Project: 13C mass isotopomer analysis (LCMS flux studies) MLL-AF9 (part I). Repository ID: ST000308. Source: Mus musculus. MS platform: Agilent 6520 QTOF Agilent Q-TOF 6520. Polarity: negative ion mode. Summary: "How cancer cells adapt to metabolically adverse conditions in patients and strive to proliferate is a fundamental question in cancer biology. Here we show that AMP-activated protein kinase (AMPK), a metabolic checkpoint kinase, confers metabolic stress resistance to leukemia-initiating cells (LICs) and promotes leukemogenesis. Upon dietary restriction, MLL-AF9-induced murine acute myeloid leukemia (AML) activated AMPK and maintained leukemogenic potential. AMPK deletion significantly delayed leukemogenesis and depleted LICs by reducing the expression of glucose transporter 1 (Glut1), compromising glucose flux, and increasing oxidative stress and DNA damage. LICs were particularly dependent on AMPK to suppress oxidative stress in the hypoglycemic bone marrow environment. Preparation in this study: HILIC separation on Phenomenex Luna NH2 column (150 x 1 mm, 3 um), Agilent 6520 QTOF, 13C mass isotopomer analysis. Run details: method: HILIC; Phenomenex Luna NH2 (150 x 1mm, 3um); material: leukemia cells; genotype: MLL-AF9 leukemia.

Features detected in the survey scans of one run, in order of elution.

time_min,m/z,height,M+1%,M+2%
10.40,197.806,2.0e3,-,-
10.40,330.077,1.6e3,-,-
10.41,740.518,3.9e3,39,-
10.41,276.048,1.3e3,-,-
10.43,345.089,4.0e3,-,-
10.43,579.076,3.7e3,-,-
10.43,754.545,1.3e3,-,-
10.45,465.145,3.3e3,-,-
10.45,215.052,1.6e3,-,-
10.45,829.610,1.6e3,-,-
10.45,210.997,1.4e3,-,-
10.46,399.051,3.6e3,-,-
10.46,445.223,1.4e3,-,-
10.48,369.240,2.6e3,-,-
10.48,391.286,2.1e3,31,-
10.48,351.111,1.7e3,-,-
10.48,502.099,1.6e3,-,-
10.50,326.034,2.4e3,-,-
10.50,678.471,2.3e3,54,55
10.50,188.072,1.2e3,-,-
10.51,637.207,4.9e3,-,-
10.51,722.511,2.7e3,-,-
10.51,578.500,1.9e3,-,-
10.51,249.979,1.4e3,-,-
10.53,248.042,2.1e3,-,-
10.53,261.054,2.1e3,-,-
10.53,332.917,1.4e3,-,-
10.53,517.148,1.4e3,-,-
10.53,580.250,1.2e3,-,-
10.55,796.535,2.9e3,-,-
10.55,263.073,2.6e3,-,-
10.55,329.087,1.7e3,-,-
10.55,578.496,1.6e3,-,-
10.55,466.136,1.6e3,-,-
10.55,267.090,1.5e3,-,-
10.55,820.605,1.4e3,-,-
10.55,193.052,1.2e3,-,-
10.56,307.113,1.8e3,-,-
10.56,347.090,1.8e3,-,-
10.56,171.137,1.8e3,-,-
